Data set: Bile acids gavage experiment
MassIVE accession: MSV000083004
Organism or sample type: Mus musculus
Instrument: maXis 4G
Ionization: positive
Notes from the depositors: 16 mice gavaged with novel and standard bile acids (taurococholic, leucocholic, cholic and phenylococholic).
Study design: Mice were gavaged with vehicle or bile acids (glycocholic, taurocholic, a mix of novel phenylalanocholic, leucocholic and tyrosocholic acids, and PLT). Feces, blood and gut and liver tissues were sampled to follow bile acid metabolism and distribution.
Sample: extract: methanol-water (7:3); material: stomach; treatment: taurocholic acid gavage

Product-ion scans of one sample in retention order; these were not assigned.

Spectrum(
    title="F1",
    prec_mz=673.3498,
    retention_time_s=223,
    moz=[86.102,120.087,129.108,147.078,159.079,161.094,185.167,187.110,201.124,203.088,213.161,227.103,229.154,230.111,261.157,286.135,314.210,332.124,358.197,359.198,446.171,449.251,450.769,459.243,577.308,578.316,671.394,673.351],
    I=[14,11,13,13,11,10,18,16,15,30,30,20,17,11,12,13,12,20,100,32,41,47,18,28,21,11,45,36]
)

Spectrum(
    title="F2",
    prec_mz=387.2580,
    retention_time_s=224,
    moz=[83.065,84.049,86.101,101.076,129.068,129.104,131.121,132.086,146.119,147.122,152.113,159.093,166.085,169.145,170.062,173.134,180.097,196.146,197.131,198.134,202.088,208.099,214.153,224.140,225.128,253.164,256.167,257.147],
    I=[12,22,61,11,26,10,12,8,31,8,9,22,21,8,9,10,6,63,100,14,10,16,16,8,10,7,60,17]
)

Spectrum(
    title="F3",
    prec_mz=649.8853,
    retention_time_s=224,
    moz=[86.101,129.104,147.116,173.129,183.114,201.125,202.127,214.119,229.117,243.109,259.131,260.087,282.181,283.185,315.165,316.150,331.125,357.248,358.250,414.235,444.281,445.279,512.272,542.293,557.362,641.876,648.375,649.889],
    I=[10,10,12,55,30,100,18,13,9,11,11,17,54,12,9,12,17,56,12,14,63,17,9,18,18,12,13,83]
)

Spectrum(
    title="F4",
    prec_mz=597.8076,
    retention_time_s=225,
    moz=[86.102,120.085,129.107,143.121,157.099,159.091,167.083,171.152,185.093,185.130,185.166,187.107,199.146,213.160,229.153,256.165,266.147,267.150,268.165,284.159,285.160,286.151,426.247,442.247,470.239,471.241,511.245,597.803],
    I=[19,19,24,13,11,30,24,23,41,14,20,20,11,13,13,14,51,16,11,100,20,15,18,33,49,15,11,43]
)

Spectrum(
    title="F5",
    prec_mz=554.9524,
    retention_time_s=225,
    moz=[86.102,120.083,129.069,129.104,136.079,143.084,155.083,159.094,171.079,185.166,187.111,188.105,198.092,199.108,201.123,213.124,215.140,216.098,217.119,218.122,221.129,226.155,229.118,283.178,345.154,396.256,430.242,543.326],
    I=[10,16,5,18,13,12,6,6,13,5,7,37,9,8,8,12,5,23,100,12,7,20,6,12,6,8,5,5]
)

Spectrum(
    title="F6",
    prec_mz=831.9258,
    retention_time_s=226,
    moz=[120.081,147.083,215.136,217.128,229.125,230.106,247.125,286.160,300.120,301.110,301.150,314.205,405.207,433.237,454.261,461.255,471.258,472.260,473.271,484.298,486.324,667.369,746.356,747.372,759.882,828.459,829.403,831.931],
    I=[8,8,8,8,8,8,7,10,8,7,9,7,13,11,7,10,35,8,7,10,7,14,7,8,14,18,14,100]
)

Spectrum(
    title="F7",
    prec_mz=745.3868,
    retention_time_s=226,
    moz=[136.081,159.114,171.115,187.108,201.121,212.108,213.159,229.154,233.061,288.203,290.115,300.186,347.100,391.166,414.229,419.157,471.156,479.284,515.191,529.281,533.197,535.201,548.318,549.318,676.377,677.383,742.410,745.391],
    I=[12,31,9,44,8,9,12,14,10,24,15,11,17,8,9,16,10,10,10,19,31,8,100,24,41,12,8,52]
)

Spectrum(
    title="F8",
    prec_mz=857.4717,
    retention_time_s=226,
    moz=[86.100,110.074,129.105,169.100,171.112,183.152,185.169,187.111,211.145,212.106,213.156,215.103,215.138,219.137,229.153,245.185,308.195,385.186,471.261,473.268,558.283,584.343,585.347,671.378,672.380,744.390,854.447,857.477],
    I=[16,17,23,20,16,30,22,20,32,21,18,18,30,19,26,17,29,15,42,17,20,47,19,52,25,22,16,100]
)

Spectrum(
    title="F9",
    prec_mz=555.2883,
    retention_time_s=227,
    moz=[86.103,120.084,129.105,136.079,143.084,159.097,171.077,183.150,185.094,187.109,188.103,198.088,199.145,201.123,213.128,215.141,216.099,217.119,218.123,226.154,228.133,229.150,256.130,283.174,284.157,330.203,345.153,474.264],
    I=[21,22,43,16,17,11,10,10,38,11,35,12,12,14,11,12,29,100,17,30,11,15,17,17,10,13,13,14]
)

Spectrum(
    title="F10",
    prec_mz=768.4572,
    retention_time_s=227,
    moz=[129.105,215.142,217.132,226.119,239.109,240.099,244.093,245.129,257.124,261.119,300.190,325.188,352.197,353.181,359.168,370.207,371.210,399.260,407.191,408.193,451.265,452.250,469.274,470.279,505.239,506.241,554.254,768.461],
    I=[12,12,13,33,9,14,10,16,39,16,52,18,21,58,10,65,14,13,100,25,35,25,80,18,44,18,21,23]
)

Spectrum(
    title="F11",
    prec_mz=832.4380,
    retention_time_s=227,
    moz=[116.071,147.079,187.108,199.150,204.090,226.116,242.146,245.113,328.169,330.235,375.166,387.257,403.197,407.194,433.238,434.238,471.252,497.267,551.284,568.315,648.330,649.363,667.376,668.384,828.440,829.473,830.426,830.496],
    I=[14,12,12,11,15,12,16,13,14,15,20,37,11,11,24,17,11,14,11,15,13,20,100,38,16,21,19,15]
)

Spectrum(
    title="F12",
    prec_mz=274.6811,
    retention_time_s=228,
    moz=[86.101,87.107,93.074,95.066,103.058,112.089,113.098,115.091,120.084,121.086,129.106,134.074,142.092,146.117,147.045,148.085,157.106,170.081,183.151,185.108,216.144,225.173,228.107,244.138,245.122,246.133,253.176,270.122],
    I=[9,5,5,7,11,19,8,8,100,5,5,5,5,6,5,5,6,5,11,17,5,18,11,9,8,11,6,9]
)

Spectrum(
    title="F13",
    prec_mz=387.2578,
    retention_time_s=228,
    moz=[83.066,84.050,86.102,101.077,102.059,110.075,113.075,120.084,124.042,129.068,131.122,132.124,136.077,141.068,146.121,147.127,152.110,169.137,170.120,196.146,197.129,198.132,208.097,214.155,215.139,225.124,256.165,257.151],
    I=[13,46,94,17,9,9,7,30,10,25,25,7,6,21,82,7,37,11,9,80,100,15,37,11,28,13,80,15]
)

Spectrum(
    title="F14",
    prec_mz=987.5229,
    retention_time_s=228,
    moz=[257.127,261.117,353.181,359.171,370.207,465.281,466.267,483.291,484.294,488.210,505.239,506.242,507.243,618.323,619.327,727.411,731.399,841.458,842.461,969.511,970.509,971.505,987.525],
    I=[2,4,6,6,9,5,5,18,6,7,100,28,5,7,3,2,3,3,2,5,4,2,62]
)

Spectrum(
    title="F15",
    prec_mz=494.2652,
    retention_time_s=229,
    moz=[86.102,101.076,120.085,130.052,147.079,159.094,202.081,217.134,227.066,239.113,240.098,244.094,245.127,257.124,261.118,296.137,325.187,352.196,353.182,354.180,359.172,360.154,370.206,371.211,465.282,466.269,483.291,488.211],
    I=[23,20,51,42,94,24,19,30,22,29,57,56,20,79,67,27,18,48,77,25,36,18,100,18,53,26,58,22]
)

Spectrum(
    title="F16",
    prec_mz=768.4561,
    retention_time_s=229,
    moz=[129.107,147.081,187.110,187.147,215.139,217.132,226.120,233.162,244.092,245.126,257.123,261.121,300.190,353.182,359.171,360.175,370.207,374.149,407.189,408.198,451.262,452.255,469.274,484.307,505.238,506.242,554.251,768.467],
    I=[17,16,22,17,24,17,33,17,24,22,35,47,34,33,39,15,30,14,74,22,20,15,37,17,100,54,22,25]
)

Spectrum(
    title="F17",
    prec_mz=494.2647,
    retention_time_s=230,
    moz=[101.076,120.084,129.107,130.053,146.093,147.079,202.085,217.135,226.083,227.067,239.114,240.099,244.091,245.130,257.125,261.119,325.185,352.196,353.181,354.181,359.170,360.156,370.205,465.282,466.278,483.289,484.299,488.217],
    I=[23,68,32,53,20,93,25,36,30,36,50,72,65,29,92,80,38,45,83,26,38,20,100,43,35,65,20,30]
)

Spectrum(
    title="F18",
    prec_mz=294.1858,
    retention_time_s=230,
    moz=[86.101,112.092,115.089,120.086,121.088,130.068,132.084,140.082,142.068,143.086,144.082,145.086,157.109,159.093,170.063,175.122,180.101,185.105,194.114,197.106,198.126,211.119,211.146,212.154,225.169,253.164,254.163,270.192],
    I=[11,21,13,22,6,58,35,9,8,6,20,6,12,100,28,11,6,46,19,6,10,13,13,7,8,69,8,25]
)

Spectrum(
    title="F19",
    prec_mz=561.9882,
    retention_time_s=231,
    moz=[86.101,101.073,110.074,120.083,129.106,131.122,136.080,143.118,156.078,159.097,171.151,173.127,183.148,187.106,188.103,197.131,199.145,200.138,201.121,205.101,217.134,225.123,228.140,237.135,242.149,255.146,302.147,465.275],
    I=[30,9,24,12,14,34,10,12,100,14,21,12,16,15,10,10,17,10,16,11,14,26,10,14,70,36,13,23]
)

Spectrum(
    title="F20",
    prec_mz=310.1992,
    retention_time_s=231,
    moz=[90.062,101.110,113.092,120.085,121.087,129.105,130.068,157.116,159.091,170.063,185.104,225.171,227.165,228.102,244.145,245.126,246.131,247.087,253.167,259.151,262.152,270.122,287.150,288.119,288.155,298.191,304.176,305.177],
    I=[7,4,4,28,6,7,9,5,4,8,20,8,4,8,4,17,6,4,6,7,4,6,100,5,8,5,25,8]
)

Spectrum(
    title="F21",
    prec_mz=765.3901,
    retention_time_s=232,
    moz=[120.083,129.104,136.078,171.115,173.094,183.151,185.130,187.145,215.139,217.133,229.124,229.154,233.163,235.116,244.092,245.126,256.146,261.120,262.118,343.161,358.214,359.171,360.177,403.194,488.219,505.237,506.244,566.256],
    I=[11,22,8,7,7,8,7,23,16,17,9,28,10,12,8,20,7,26,8,7,8,37,10,25,10,100,30,9]
)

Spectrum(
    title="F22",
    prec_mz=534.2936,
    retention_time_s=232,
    moz=[84.088,86.101,101.076,104.056,110.076,120.085,129.105,130.067,136.078,143.121,157.136,159.094,169.096,169.136,170.064,173.130,183.151,199.107,201.126,211.145,215.126,217.138,226.123,226.151,229.116,229.150,251.151,274.104],
    I=[37,62,29,24,54,100,93,23,49,43,34,77,24,40,34,28,57,32,41,32,22,39,22,23,22,32,33,26]
)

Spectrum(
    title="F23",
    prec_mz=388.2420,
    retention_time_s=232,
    moz=[84.049,84.086,86.102,102.062,110.076,120.082,129.068,129.105,130.069,131.069,132.084,142.069,146.120,147.122,158.097,159.094,160.077,160.097,170.061,170.123,171.066,187.090,197.130,198.134,202.086,215.140,225.123,257.149],
    I=[31,17,95,18,22,25,15,12,63,10,57,11,82,10,27,76,19,14,67,14,11,10,100,14,13,54,19,21]
)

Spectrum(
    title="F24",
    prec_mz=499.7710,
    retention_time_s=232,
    moz=[84.087,86.101,110.075,120.084,129.106,130.069,132.084,133.063,143.121,159.094,166.062,170.063,171.114,186.125,209.140,220.108,232.130,237.134,238.137,251.149,285.189,350.216,355.177,372.199,417.244,418.253,471.269,472.276],
    I=[9,13,26,17,53,9,12,13,17,100,31,33,13,37,18,18,20,75,12,13,23,24,15,15,44,13,21,10]
)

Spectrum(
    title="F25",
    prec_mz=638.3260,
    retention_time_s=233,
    moz=[86.099,129.105,136.079,146.122,157.136,159.090,169.141,183.152,185.135,185.166,187.145,201.123,211.144,212.151,213.159,215.138,216.095,217.134,226.117,229.158,245.117,284.198,299.174,300.192,301.194,377.179,411.264,615.258],
    I=[20,46,45,28,21,29,18,58,19,53,19,22,53,20,26,56,18,23,22,29,92,40,18,100,38,65,21,27]
)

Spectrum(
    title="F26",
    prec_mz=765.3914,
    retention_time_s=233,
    moz=[120.083,129.106,136.079,147.078,187.145,199.144,217.133,229.153,235.120,244.089,245.128,256.144,261.120,262.123,284.139,285.139,306.144,359.174,385.186,401.215,403.197,404.201,488.211,505.240,506.241,566.260,567.269,765.392],
    I=[7,11,15,7,6,17,10,8,7,7,13,24,33,9,36,8,10,12,12,7,100,22,8,56,18,22,11,8]
)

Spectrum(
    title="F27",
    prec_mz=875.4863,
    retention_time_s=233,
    moz=[173.092,187.111,212.102,215.139,216.142,230.122,243.124,243.179,257.128,286.176,316.183,328.145,342.244,344.168,356.254,442.238,477.212,506.236,546.327,595.320,611.345,612.349,613.352,616.350,632.351,872.459,873.489,873.975],
    I=[7,12,8,95,12,7,7,9,7,17,13,19,9,11,9,14,9,7,9,7,77,22,18,8,8,11,100,10]
)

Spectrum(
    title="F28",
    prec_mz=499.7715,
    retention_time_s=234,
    moz=[84.086,86.102,110.076,129.105,132.084,143.120,159.094,160.097,166.063,170.062,186.125,187.089,209.140,220.109,223.154,232.129,237.136,238.137,251.150,267.180,285.191,350.219,355.177,372.201,400.218,417.244,418.250,471.270],
    I=[15,13,18,63,16,12,100,9,34,35,40,10,17,22,10,24,80,13,10,11,24,26,16,16,11,53,11,26]
)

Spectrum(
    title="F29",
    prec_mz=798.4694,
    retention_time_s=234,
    moz=[183.151,185.130,211.145,282.180,325.185,368.192,386.203,396.224,412.218,413.275,414.277,465.241,466.229,483.256,484.257,527.314,551.321,554.290,568.346,578.327,579.315,596.340,597.339,649.365,650.349,667.377,668.375,798.472],
    I=[20,12,25,18,8,12,23,6,9,100,23,8,18,25,8,7,7,10,7,10,12,18,10,10,15,33,14,89]
)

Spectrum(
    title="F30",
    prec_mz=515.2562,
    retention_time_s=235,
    moz=[84.086,110.076,120.085,121.088,129.105,131.085,136.079,159.079,166.063,171.115,181.098,199.108,207.115,217.135,230.151,235.118,237.128,245.127,253.129,265.121,282.144,288.134,303.145,304.148,382.187,400.197,401.201,428.246],
    I=[6,14,100,11,24,17,8,14,7,17,9,13,38,7,15,29,5,5,5,5,9,14,41,7,7,59,14,8]
)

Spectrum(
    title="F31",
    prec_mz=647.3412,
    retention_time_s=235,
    moz=[129.107,136.077,157.100,159.093,167.082,183.150,185.094,238.155,256.169,258.154,266.149,267.152,284.159,285.159,286.160,373.176,412.725,426.248,442.244,443.244,452.226,470.237,471.244,505.767,506.269,567.290,624.324,647.344],
    I=[9,5,8,14,12,6,27,4,4,4,34,5,100,9,7,4,10,13,42,11,6,76,15,7,6,5,4,75]
)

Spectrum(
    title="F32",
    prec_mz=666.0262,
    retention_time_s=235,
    moz=[120.084,129.103,147.079,203.103,215.139,217.086,217.132,229.154,234.109,235.115,237.135,242.151,245.128,332.157,350.221,370.213,381.176,417.249,456.278,478.228,479.230,480.234,483.257,498.272,591.310,603.322,626.326,666.029],
    I=[4,7,11,5,5,4,6,4,29,4,23,5,5,8,6,5,5,4,4,100,22,7,4,5,13,6,6,7]
)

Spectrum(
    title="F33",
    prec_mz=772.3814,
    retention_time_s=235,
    moz=[120.084,147.078,207.122,213.126,279.127,286.139,288.133,303.145,344.159,357.200,373.165,400.198,401.195,428.246,486.226,521.235,547.263,619.807,620.314,620.819,689.844,690.345,693.350,763.877,769.414,770.418,770.473,772.384],
    I=[7,2,2,2,2,2,8,5,3,2,3,18,4,3,2,2,2,7,4,2,2,3,2,2,2,4,2,100]
)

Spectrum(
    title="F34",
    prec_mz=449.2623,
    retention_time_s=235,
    moz=[86.101,110.076,120.084,129.106,136.078,137.083,157.135,159.094,166.063,170.061,173.129,185.130,187.105,201.123,202.087,207.115,216.101,235.117,236.120,237.136,269.159,270.160,272.174,282.182,288.138,306.155,348.206,419.238],
    I=[18,29,11,10,100,8,11,35,10,21,10,8,8,10,17,35,16,46,9,11,27,8,9,7,13,19,9,18]
)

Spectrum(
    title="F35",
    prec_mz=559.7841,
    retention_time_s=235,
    moz=[86.102,110.074,120.085,129.106,147.080,159.095,185.128,185.167,201.123,217.135,226.120,227.069,242.149,244.092,245.129,261.118,354.174,355.186,359.170,360.154,473.249,488.211,489.216,501.243,502.244,505.238,506.239,548.320],
    I=[24,17,40,37,42,18,16,14,40,32,54,16,15,50,34,80,51,17,36,22,19,24,19,51,23,100,23,15]
)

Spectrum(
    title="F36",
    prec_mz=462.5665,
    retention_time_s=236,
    moz=[86.100,110.076,120.084,121.086,129.106,130.090,136.080,166.062,166.087,171.115,177.035,181.094,199.108,199.181,212.143,217.135,229.155,230.152,235.119,236.121,237.124,282.147,285.136,303.142,304.143,382.187,400.195,401.201],
    I=[7,18,100,9,27,5,9,6,5,10,6,6,8,7,5,7,5,15,24,5,6,7,5,32,6,6,33,8]
)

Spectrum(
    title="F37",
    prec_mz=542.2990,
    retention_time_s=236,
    moz=[86.103,110.075,120.084,129.104,136.078,157.135,166.088,167.093,183.115,185.128,185.167,197.130,200.142,201.124,227.178,229.152,251.148,271.171,279.171,320.155,376.171,377.152,394.188,395.180,489.255,490.243,507.267,508.270],
    I=[21,24,63,21,14,10,100,10,9,9,9,10,10,9,9,19,11,9,52,12,10,14,23,10,10,11,20,10]
)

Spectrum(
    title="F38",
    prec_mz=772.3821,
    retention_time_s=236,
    moz=[120.084,159.081,201.125,213.127,215.139,227.178,235.121,245.123,263.140,288.135,303.143,306.144,344.216,400.195,401.202,428.243,444.244,547.259,619.816,620.311,689.848,693.354,693.859,763.361,769.491,770.468,770.500,772.385],
    I=[14,3,3,3,3,2,3,2,2,10,9,2,9,22,5,2,4,3,17,7,4,3,2,2,5,2,2,100]
)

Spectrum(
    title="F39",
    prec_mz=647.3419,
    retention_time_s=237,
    moz=[120.085,136.079,147.079,157.100,159.096,167.085,185.092,187.111,211.145,226.116,228.100,266.149,284.159,285.165,286.146,354.178,369.179,421.241,426.248,442.241,443.249,470.238,471.240,482.265,500.273,567.304,597.332,647.344],
    I=[17,12,14,12,18,11,33,12,11,21,11,34,89,14,15,24,14,15,13,52,14,58,22,15,15,14,13,100]
)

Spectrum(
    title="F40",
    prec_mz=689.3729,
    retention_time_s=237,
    moz=[120.083,129.104,136.080,166.063,180.104,187.147,204.096,209.139,215.141,220.107,237.134,238.138,263.140,344.165,350.214,376.184,377.188,394.232,478.226,488.288,489.276,518.775,568.306,568.807,674.367,686.370,687.379,689.376],
    I=[10,19,9,21,16,12,12,14,20,14,74,11,13,11,27,100,24,14,10,20,11,16,13,11,24,10,12,65]
)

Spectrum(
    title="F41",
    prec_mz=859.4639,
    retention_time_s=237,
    moz=[120.086,211.147,213.123,215.139,217.135,240.098,245.129,257.126,280.128,325.187,352.197,353.183,354.180,355.236,370.208,371.207,377.181,378.182,438.267,455.298,465.277,466.265,467.268,483.292,484.295,490.261,841.472,859.462],
    I=[5,6,5,5,8,11,15,21,9,8,10,32,10,5,54,7,100,13,5,5,22,23,9,64,11,17,7,35]
)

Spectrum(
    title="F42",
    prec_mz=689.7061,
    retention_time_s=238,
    moz=[120.082,129.105,136.078,166.064,204.100,215.140,220.109,235.143,237.134,243.131,263.137,279.136,344.166,350.218,351.210,362.206,376.186,377.188,478.225,488.280,518.771,567.774,568.283,568.808,612.323,674.361,675.369,689.706],
    I=[15,27,13,24,23,19,12,13,100,15,22,12,29,42,12,17,100,26,13,25,17,16,21,11,12,23,12,69]
)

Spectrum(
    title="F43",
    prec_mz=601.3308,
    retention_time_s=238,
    moz=[86.101,120.085,129.104,136.081,147.079,201.126,215.140,217.084,217.133,229.154,234.108,235.112,242.149,245.127,257.122,332.163,353.181,370.208,377.181,381.176,392.217,460.218,461.221,466.266,478.229,479.233,498.260,591.311],
    I=[10,9,11,8,32,10,8,11,15,45,77,10,21,35,13,20,14,18,20,9,9,9,9,10,100,43,14,16]
)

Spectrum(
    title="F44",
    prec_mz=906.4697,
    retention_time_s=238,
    moz=[136.078,161.092,199.144,244.128,256.146,262.138,284.141,285.142,362.207,367.175,385.186,388.177,447.198,448.215,459.252,527.264,528.249,545.197,545.270,546.275,547.277,617.338,645.340,708.336,709.342,746.398,747.383,906.475],
    I=[5,4,5,7,8,17,17,5,5,3,15,4,6,4,4,9,5,4,100,30,7,6,6,26,12,7,5,37]
)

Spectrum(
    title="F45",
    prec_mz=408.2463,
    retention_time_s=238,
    moz=[86.100,103.059,110.075,119.055,120.084,132.084,136.079,137.083,141.103,146.119,147.048,164.077,166.083,169.139,170.061,180.107,183.114,183.149,190.127,203.121,217.098,226.104,235.109,235.143,236.149],
    I=[3,3,3,3,27,2,100,9,3,13,2,4,4,2,4,4,2,2,3,3,4,2,4,15,3]
)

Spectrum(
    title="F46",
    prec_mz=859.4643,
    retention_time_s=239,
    moz=[110.076,120.082,129.108,136.079,155.083,180.094,183.149,187.083,204.092,211.146,213.143,229.152,244.130,245.129,257.127,258.103,263.138,282.185,325.185,352.194,353.177,370.207,377.180,378.183,466.263,483.295,488.239,490.267],
    I=[21,21,33,21,17,13,20,14,16,19,15,13,20,30,25,15,18,16,14,13,38,38,100,17,24,51,13,18]
)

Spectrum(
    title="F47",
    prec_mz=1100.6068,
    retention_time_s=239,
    moz=[229.157,242.150,244.130,327.199,344.150,359.169,370.207,466.259,483.289,488.214,505.239,506.238,507.256,568.381,596.374,597.395,618.319,619.314,634.338,693.443,731.431,732.408,859.467,954.532,1083.598,1084.597,1098.576,1100.608],
    I=[4,3,3,3,4,4,9,3,14,3,100,29,6,6,22,6,9,2,3,3,3,4,4,4,4,3,3,51]
)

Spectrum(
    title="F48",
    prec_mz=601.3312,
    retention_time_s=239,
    moz=[86.102,120.085,129.105,136.079,147.078,159.094,183.150,187.110,187.144,213.159,215.140,217.134,229.158,234.109,242.153,245.128,259.132,261.122,332.162,370.215,377.180,392.218,460.227,478.227,479.230,483.294,489.272,498.272],
    I=[25,26,37,19,45,21,19,26,15,14,21,31,44,67,27,35,16,16,15,14,40,31,14,100,21,16,15,21]
)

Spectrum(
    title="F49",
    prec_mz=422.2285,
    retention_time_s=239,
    moz=[86.101,102.060,110.077,112.117,120.085,130.071,132.083,136.081,146.120,158.096,159.094,160.097,166.086,169.096,170.061,180.103,185.098,186.093,187.094,196.091,200.146,203.118,215.139,216.147,230.129,231.113,248.131,291.130],
    I=[21,6,6,5,100,20,7,11,8,10,38,6,5,5,19,21,7,30,9,5,6,14,21,5,31,41,6,8]
)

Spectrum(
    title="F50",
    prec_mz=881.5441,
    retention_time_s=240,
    moz=[136.078,138.052,187.109,213.124,215.139,216.141,256.167,258.126,286.176,300.191,316.188,330.207,354.181,370.210,399.258,408.186,455.306,472.234,483.293,484.295,582.359,583.362,584.367,878.436,878.481,879.448,879.537,881.549],
    I=[8,8,9,7,46,11,7,11,7,12,8,7,10,14,9,6,8,15,16,12,100,48,10,10,8,7,11,96]
)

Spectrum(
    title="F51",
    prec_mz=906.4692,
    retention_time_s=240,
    moz=[86.101,102.062,159.095,180.105,185.168,187.107,199.108,203.092,204.092,226.121,229.155,237.133,242.150,244.130,262.139,263.146,284.138,292.135,300.188,302.109,333.141,385.183,527.266,545.271,546.268,708.343,904.526,906.464],
    I=[13,12,15,18,12,26,14,12,15,14,14,30,13,12,24,12,20,12,19,13,13,14,14,100,39,35,13,33]
)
